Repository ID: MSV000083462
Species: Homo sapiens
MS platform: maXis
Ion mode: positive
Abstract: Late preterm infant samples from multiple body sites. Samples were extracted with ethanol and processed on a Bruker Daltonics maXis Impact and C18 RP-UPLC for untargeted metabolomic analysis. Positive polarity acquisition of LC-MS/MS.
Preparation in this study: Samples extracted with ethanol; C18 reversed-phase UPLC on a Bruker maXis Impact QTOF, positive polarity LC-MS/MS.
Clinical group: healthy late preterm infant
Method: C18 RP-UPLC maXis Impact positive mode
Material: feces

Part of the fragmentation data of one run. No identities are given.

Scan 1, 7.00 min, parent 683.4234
m/z 89.0611|8 / 121.0673|3 / 124.0824|2 / 133.0884|7 / 144.0803|7 / 149.0974|3 / 165.0928|2 / 166.0926|4 / 177.1157|8 / 247.2104|7 / 248.2203|2 / 291.2362|4 / 337.1116|17 / 338.1119|16 / 339.1125|3 / 363.1885|3 / 365.1397|32 / 366.1445|36 / 367.1479|9 / 407.2181|2 / 451.2312|3 / 539.2893|2 / 625.8603|2 / 680.4138|10 / 680.9137|9 / 681.4194|4 / 681.9158|4 / 683.4210|100

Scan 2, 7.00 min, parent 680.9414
m/z 89.0606|3 / 133.0882|5 / 291.2352|5 / 337.1099|48 / 338.1149|9 / 365.1416|100 / 366.1447|25

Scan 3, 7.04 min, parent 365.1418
m/z 105.0375|12 / 149.0267|8 / 243.1038|6 / 365.1424|100

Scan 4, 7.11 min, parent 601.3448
m/z 155.0128|14 / 173.0246|5 / 341.3109|100 / 342.3140|27 / 343.3170|3 / 365.1391|4 / 407.0632|3

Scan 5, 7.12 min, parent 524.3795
m/z 86.0985|4 / 104.1092|21 / 125.0020|6 / 184.0763|100 / 185.0799|7 / 258.1140|3 / 341.3112|6 / 506.3683|4 / 524.3791|21

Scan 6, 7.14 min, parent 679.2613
m/z 337.1101|57 / 338.1141|11 / 363.2563|13 / 364.2604|5 / 365.1418|100 / 366.1443|22 / 367.1498|3

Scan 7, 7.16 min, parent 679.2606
m/z 337.1106|48 / 338.1143|9 / 363.2547|7 / 365.1419|100 / 366.1454|22

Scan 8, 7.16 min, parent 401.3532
m/z 85.0303|100 / 86.0342|5 / 105.0353|12 / 115.9624|9 / 144.0832|6 / 144.1048|19 / 149.0634|22 / 197.0152|6 / 215.0260|13 / 283.2664|18 / 284.2682|6 / 285.0641|6 / 321.2162|7 / 339.2276|22 / 341.2717|22 / 342.2750|15 / 357.2427|11 / 399.3170|20 / 401.3483|24

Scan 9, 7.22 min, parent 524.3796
m/z 71.0885|5 / 88.0420|7 / 98.9860|14 / 104.1093|23 / 125.0006|7 / 155.0111|7 / 173.0210|11 / 184.0757|95 / 341.3106|100 / 342.3154|16 / 354.3038|8 / 506.3703|11 / 524.3834|15

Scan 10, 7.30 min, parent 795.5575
m/z 133.0883|2 / 337.1177|1 / 792.6099|1 / 795.5563|100

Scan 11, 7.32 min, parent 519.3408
m/z 133.0878|7 / 144.0816|6 / 166.0928|5 / 177.1164|7 / 184.0740|5 / 317.1834|5 / 335.1915|5 / 337.1143|5 / 516.3336|15 / 516.8341|11 / 517.3355|7 / 517.3796|24 / 519.3430|100

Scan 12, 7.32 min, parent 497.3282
m/z 89.0616|7 / 494.3194|27 / 494.8242|8 / 497.3291|100

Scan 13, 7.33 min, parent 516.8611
m/z 105.0357|75 / 133.0877|100 / 144.0792|46 / 149.0624|47 / 321.1328|46 / 514.3322|48

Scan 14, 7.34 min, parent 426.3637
m/z 85.0304|86 / 86.0324|4 / 105.0334|4 / 121.1043|5 / 144.1047|21 / 180.9936|4 / 251.0824|4 / 265.2591|6 / 269.1821|4 / 309.2858|7 / 367.2910|15 / 426.3643|100

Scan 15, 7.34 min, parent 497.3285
m/z 85.1050|4 / 89.0612|7 / 133.0864|7 / 177.1167|7 / 251.0853|6 / 472.3078|6 / 494.3181|18 / 494.8208|7 / 497.3281|100

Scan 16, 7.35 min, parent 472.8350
m/z 89.0613|76 / 111.0798|55 / 133.0903|100 / 177.1122|53 / 289.1695|54

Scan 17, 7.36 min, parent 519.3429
m/z 133.0878|3 / 144.0813|5 / 516.3320|10 / 516.8430|5 / 517.3781|100 / 519.3405|62

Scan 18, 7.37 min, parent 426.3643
m/z 85.0305|94 / 86.0331|5 / 95.0880|4 / 97.1018|4 / 121.1059|3 / 144.1049|13 / 265.2563|5 / 355.2217|4 / 367.2901|17 / 368.2982|5 / 426.3644|100

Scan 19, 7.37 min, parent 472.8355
m/z 89.0635|100 / 133.0877|66 / 149.0621|47 / 177.1167|56 / 415.2569|44

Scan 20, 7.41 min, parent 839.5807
m/z 133.0874|2 / 835.6234|1 / 836.6506|2 / 839.5847|100

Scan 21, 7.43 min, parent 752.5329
m/z 337.1094|2 / 752.5319|100

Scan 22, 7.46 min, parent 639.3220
m/z 133.0876|12 / 177.1137|6 / 325.2040|100 / 326.2051|18 / 337.1093|80 / 338.1131|18 / 591.3909|5 / 636.4183|13 / 637.4187|8

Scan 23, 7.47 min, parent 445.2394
m/z 179.0702|11 / 259.0375|11 / 315.1027|13 / 333.1110|8 / 343.1687|4 / 371.1653|4 / 389.1759|18 / 390.1783|3 / 443.3418|100 / 445.2389|43

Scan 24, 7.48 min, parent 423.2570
m/z 134.9867|10 / 152.9969|48 / 162.9817|40 / 180.9924|100 / 181.9958|6 / 199.0033|17 / 237.0541|3

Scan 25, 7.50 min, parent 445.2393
m/z 179.0697|5 / 259.0365|5 / 315.1020|5 / 333.1112|4 / 389.1760|7 / 443.3408|100 / 445.2398|18

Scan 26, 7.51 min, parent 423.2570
m/z 134.9859|8 / 152.9972|44 / 162.9813|33 / 180.9922|100 / 181.9969|6 / 199.0022|16 / 237.0556|4 / 255.0674|4 / 311.1309|3

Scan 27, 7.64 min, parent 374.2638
m/z 81.0714|9 / 95.0884|9 / 107.0882|4 / 119.0864|5 / 121.1031|3 / 123.1155|4 / 131.0035|25 / 133.1018|4 / 135.1208|6 / 147.1184|4 / 149.0141|33 / 149.0611|4 / 167.0258|16 / 197.1225|9 / 206.1284|5 / 263.2404|6 / 319.1986|17 / 337.1370|3 / 337.2099|100 / 337.2796|3 / 338.2120|23 / 339.2092|5 / 355.2205|13 / 356.2217|3

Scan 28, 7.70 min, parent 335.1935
m/z 91.0560|14 / 105.0372|51 / 140.9861|14 / 148.9919|15 / 149.0624|100 / 150.0655|48 / 153.0022|15 / 157.0186|31 / 159.0136|18 / 166.9734|13 / 167.0013|19 / 174.9916|40 / 179.0136|14 / 183.0395|16 / 189.0081|52 / 193.0338|14 / 193.1247|18 / 197.0099|21 / 199.0055|22 / 215.0271|17 / 223.0350|16 / 225.0415|18 / 281.1054|24 / 317.1772|16 / 329.1129|15 / 331.1416|21 / 333.1550|51 / 335.1924|43

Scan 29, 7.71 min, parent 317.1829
m/z 105.0351|37 / 106.0386|4 / 146.9978|3 / 149.0619|100 / 150.0654|10 / 317.1845|32

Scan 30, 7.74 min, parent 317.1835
m/z 105.0350|42 / 106.0390|4 / 149.0620|100 / 150.0646|6 / 317.1821|11

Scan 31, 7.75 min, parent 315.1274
m/z 105.0354|36 / 149.0621|100 / 150.0653|7

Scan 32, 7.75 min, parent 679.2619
m/z 184.0760|6 / 337.1089|53 / 338.1104|8 / 365.1409|100 / 366.1451|23 / 677.4955|8

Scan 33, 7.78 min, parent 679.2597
m/z 184.0769|4 / 337.1089|41 / 338.1113|10 / 365.1406|100 / 366.1435|22 / 677.4956|7

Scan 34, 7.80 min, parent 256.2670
m/z 88.0790|8 / 102.0928|13 / 172.1681|5 / 256.2669|100

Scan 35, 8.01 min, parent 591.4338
m/z 411.3674|100 / 412.3716|30 / 413.3710|5 / 429.3788|4 / 589.4362|12

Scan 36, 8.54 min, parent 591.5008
m/z 247.2437|2 / 264.2739|2 / 265.2547|2 / 306.2604|1 / 306.2834|2 / 309.2766|1 / 588.4451|1 / 589.4381|3 / 591.5017|100

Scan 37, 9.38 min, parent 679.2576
m/z 337.1070|52 / 338.1104|8 / 365.1392|100 / 366.1428|20 / 367.1425|3

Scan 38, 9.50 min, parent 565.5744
m/z 264.2679|13 / 281.2951|20 / 282.2327|5 / 282.2808|100 / 283.2835|18 / 299.3071|31 / 300.3152|6 / 309.3275|17 / 310.3130|91 / 311.3186|11 / 327.3402|38 / 328.3419|9 / 337.1041|5 / 565.5753|8

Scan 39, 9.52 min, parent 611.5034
m/z 283.2641|3 / 309.2834|7 / 331.2624|17 / 332.2652|5 / 333.2775|3 / 594.5898|4 / 608.5391|3 / 609.3409|9 / 611.5052|100

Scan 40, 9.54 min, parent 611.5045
m/z 301.2134|4 / 303.2269|3 / 309.2842|9 / 331.2643|5 / 333.2814|3 / 609.3388|13 / 611.5065|100

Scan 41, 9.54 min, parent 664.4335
m/z 126.0536|13 / 138.0564|65 / 144.0648|17 / 168.0649|20 / 186.0745|19 / 204.0879|21 / 252.2681|13 / 264.2711|100 / 265.2756|21 / 278.2872|52 / 279.2887|18 / 282.2815|29 / 602.5984|28 / 620.5972|21 / 621.6122|10 / 650.6507|16

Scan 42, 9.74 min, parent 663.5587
m/z 97.1015|5 / 138.0569|9 / 186.0794|4 / 204.0862|6 / 252.2696|12 / 264.2705|45 / 265.2754|7 / 266.2830|4 / 278.2867|44 / 279.2921|7 / 282.2838|6 / 296.2990|7 / 297.2988|4 / 313.2759|4 / 602.5924|5 / 618.6246|4 / 650.6432|4 / 661.4596|7 / 663.5578|100

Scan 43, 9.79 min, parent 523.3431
m/z 507.4270|5 / 523.3400|100

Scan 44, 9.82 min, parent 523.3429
m/z 522.6042|22 / 523.3435|100 / 523.6060|8

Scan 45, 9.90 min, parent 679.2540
m/z 337.1063|45 / 338.1107|8 / 365.1377|100 / 366.1409|24 / 367.1445|3 / 677.5704|3

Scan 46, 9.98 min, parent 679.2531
m/z 337.1055|46 / 338.1090|7 / 365.1369|100 / 366.1436|23 / 367.1483|4 / 677.5758|4

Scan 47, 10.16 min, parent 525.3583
m/z 507.4059|3 / 522.6005|20 / 523.5657|8 / 523.6105|7 / 525.3570|100

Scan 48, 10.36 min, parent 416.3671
m/z 123.0807|3 / 150.0685|23 / 151.0762|100 / 152.0818|14 / 177.0921|6 / 191.1084|22 / 416.3657|27

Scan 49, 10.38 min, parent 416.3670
m/z 123.0811|4 / 150.0685|21 / 151.0763|100 / 152.0811|15 / 164.0844|3 / 177.0914|4 / 191.1076|19 / 416.3669|20

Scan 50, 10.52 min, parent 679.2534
m/z 337.1063|44 / 338.1113|8 / 365.1373|100 / 366.1403|17 / 367.1413|4 / 677.5754|3

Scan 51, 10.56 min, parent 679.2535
m/z 337.1063|55 / 338.1085|12 / 365.1375|100 / 366.1412|25 / 677.5768|5
